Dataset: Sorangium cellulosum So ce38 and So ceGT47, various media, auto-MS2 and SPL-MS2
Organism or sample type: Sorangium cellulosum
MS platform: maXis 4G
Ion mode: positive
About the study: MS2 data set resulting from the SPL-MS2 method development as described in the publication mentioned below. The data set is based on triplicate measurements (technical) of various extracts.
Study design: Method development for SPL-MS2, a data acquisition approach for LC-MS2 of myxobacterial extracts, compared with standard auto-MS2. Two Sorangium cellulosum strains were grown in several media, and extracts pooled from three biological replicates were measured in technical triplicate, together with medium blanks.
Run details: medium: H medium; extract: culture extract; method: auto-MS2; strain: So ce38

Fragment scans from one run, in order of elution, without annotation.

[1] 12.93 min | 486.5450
[357.2393,999]  [358.2442,146]

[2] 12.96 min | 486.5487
[317.2446,157]  [329.2120,185]  [357.2386,999]  [358.2436,203]

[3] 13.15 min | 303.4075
[161.1359,374]  [173.1331,999]  [175.1483,822]  [261.1836,347]
[277.2173,353]

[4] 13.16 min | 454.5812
[152.0702,95]  [173.1341,78]  [209.0839,90]  [283.1685,72]
[284.1617,88]  [303.2304,81]  [325.2138,999]  [326.2170,278]
[340.2237,90]  [341.1778,119]  [342.1788,82]  [348.2185,70]
[352.2259,77]

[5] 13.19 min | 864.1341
[147.1178,11]  [156.1029,42]  [175.1483,19]  [195.1382,12]
[263.2003,18]  [277.2164,15]  [303.2330,999]  [304.2357,189]
[305.2380,20]  [432.3114,181]  [433.3139,49]

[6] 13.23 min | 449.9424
[147.1187,87]  [156.1026,125]  [175.1487,212]  [177.1274,58]
[195.1405,87]  [267.2096,89]  [303.2312,999]  [304.2335,238]
[325.2138,71]  [341.1783,364]  [342.1824,105]  [386.7438,55]

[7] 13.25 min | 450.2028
[156.1025,59]  [173.1305,53]  [175.1492,75]  [285.2199,46]
[303.2317,999]  [304.2352,150]  [315.1595,48]  [325.2142,69]
[341.1772,280]  [342.1834,46]  [359.1873,48]  [432.3111,868]
[433.3142,266]  [434.3150,103]

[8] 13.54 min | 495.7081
[183.1181,699]  [193.1008,890]  [195.1167,725]  [207.1170,732]
[213.1628,637]  [219.1173,718]  [221.1326,897]  [223.1463,670]
[247.1485,959]  [249.1637,739]  [261.1620,714]  [263.1799,710]
[273.1634,999]  [287.1805,736]

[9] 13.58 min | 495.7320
[195.1165,801]  [207.1173,704]  [209.1317,818]  [221.1326,790]
[223.1477,999]  [233.1315,884]  [235.1474,742]  [237.1629,574]
[245.1313,658]  [247.1482,839]  [249.1613,658]  [263.1788,634]
[301.1943,595]  [432.3112,609]

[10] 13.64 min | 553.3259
[491.3246,60]  [535.3178,371]  [536.3188,208]  [537.3163,63]
[553.3275,999]

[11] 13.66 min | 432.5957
[147.1190,66]  [148.1217,95]  [175.1496,192]  [177.1272,52]
[187.1471,56]  [211.1457,54]  [221.1511,62]  [229.1928,56]
[303.2325,999]  [304.2343,374]

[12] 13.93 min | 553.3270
[331.2423,47]  [401.2104,61]  [491.3277,63]  [495.3242,54]
[496.3310,55]  [513.3376,49]  [535.3152,128]  [536.3232,52]
[551.3520,61]  [553.3282,999]

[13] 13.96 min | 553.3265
[438.5303,53]  [495.3179,75]  [535.3183,150]  [551.3494,63]
[553.3284,999]

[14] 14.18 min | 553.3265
[491.3246,43]  [509.3333,57]  [510.3383,50]  [511.3170,48]
[535.3217,150]  [553.3271,999]

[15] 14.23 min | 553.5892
[416.2349,298]  [495.3244,552]  [496.3286,178]  [535.3156,999]
[536.3171,343]

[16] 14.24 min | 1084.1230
[400.2380,11]  [495.3226,25]  [496.3283,28]  [497.3309,11]
[553.3279,999]  [554.3307,389]  [555.3331,103]  [556.3366,12]

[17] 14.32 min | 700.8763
[279.2702,95]  [306.2783,79]  [307.2768,47]  [395.2560,48]
[559.5062,999]  [560.5085,475]  [561.5179,183]  [562.5195,59]
[573.5090,54]

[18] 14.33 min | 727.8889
[207.2090,88]  [285.2578,114]  [302.2838,127]  [362.3055,205]
[363.3072,102]  [442.2708,54]  [550.4980,138]  [559.5057,60]
[568.5066,372]  [569.5097,147]  [570.5136,107]  [586.5178,999]
[587.5228,449]  [588.5285,117]

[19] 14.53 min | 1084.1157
[439.2574,11]  [491.3278,103]  [492.3304,39]  [495.3238,17]
[496.3300,13]  [509.3353,32]  [535.3160,57]  [536.3218,21]
[553.3279,999]  [554.3311,455]  [555.3344,109]  [556.3365,15]

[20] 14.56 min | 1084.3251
[439.2591,17]  [491.3268,105]  [492.3307,42]  [493.3344,16]
[495.3241,11]  [509.3358,44]  [510.3400,15]  [535.3181,73]
[536.3197,28]  [553.3286,999]  [554.3317,379]  [555.3323,76]
[556.3391,12]

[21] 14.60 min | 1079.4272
[295.1678,19]  [439.2598,17]  [491.3275,122]  [492.3300,31]
[495.3239,63]  [496.3261,37]  [509.3373,38]  [510.3427,19]
[513.3358,28]  [535.3159,89]  [536.3193,29]  [553.3278,999]
[554.3311,264]  [555.3343,29]

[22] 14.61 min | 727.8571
[207.2094,83]  [266.2491,73]  [285.2581,182]  [292.2644,101]
[302.2834,126]  [303.2826,98]  [362.3028,179]  [550.4946,144]
[553.3264,189]  [568.5084,459]  [569.5103,128]  [586.5180,999]
[587.5209,396]  [588.5283,139]

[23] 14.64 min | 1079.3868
[225.1615,21]  [295.1677,15]  [439.2586,18]  [491.3282,135]
[492.3320,33]  [495.3247,68]  [496.3271,30]  [509.3373,38]
[513.3346,22]  [535.3172,69]  [536.3195,21]  [553.3281,999]
[554.3308,239]  [555.3361,19]

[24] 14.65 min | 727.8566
[285.2561,161]  [286.2573,55]  [302.2848,110]  [362.3035,187]
[550.4952,237]  [551.5023,62]  [553.3285,181]  [554.3311,70]
[568.5062,474]  [569.5089,160]  [586.5185,999]  [587.5213,521]
[588.5259,99]  [648.4743,56]

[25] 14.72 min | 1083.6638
[491.3246,158]  [509.3400,45]  [535.3145,92]  [553.3264,999]
[554.3301,366]  [555.3347,178]  [556.3340,63]  [572.4991,58]

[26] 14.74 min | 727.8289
[207.2112,107]  [266.2471,68]  [285.2573,105]  [292.2624,55]
[302.2846,81]  [362.3050,119]  [550.4966,134]  [568.5077,357]
[569.5107,191]  [586.5178,999]  [587.5208,366]  [588.5231,112]
[700.5241,60]  [701.5245,47]

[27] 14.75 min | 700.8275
[261.2574,45]  [263.2393,73]  [279.2682,50]  [280.2650,34]
[306.2758,122]  [307.2766,41]  [555.4988,66]  [559.5070,999]
[560.5104,435]  [561.5131,104]  [568.5001,38]  [572.5021,46]
[573.5057,58]  [586.5156,44]

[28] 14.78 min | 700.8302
[261.2539,45]  [263.2350,45]  [279.2686,99]  [306.2774,71]
[348.2880,61]  [359.2794,50]  [438.2945,55]  [516.3640,44]
[559.5068,999]  [560.5099,478]  [561.5140,83]  [562.5137,48]
[572.5020,95]  [573.5037,49]

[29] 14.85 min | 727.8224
[207.2124,68]  [285.2569,158]  [302.2840,94]  [344.2915,62]
[362.3043,169]  [363.3065,65]  [550.4972,157]  [551.5056,61]
[568.5079,348]  [569.5123,142]  [586.5172,999]  [587.5211,434]
[588.5264,120]  [709.5300,66]

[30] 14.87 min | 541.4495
[337.2651,18]  [338.2627,13]  [541.4498,999]
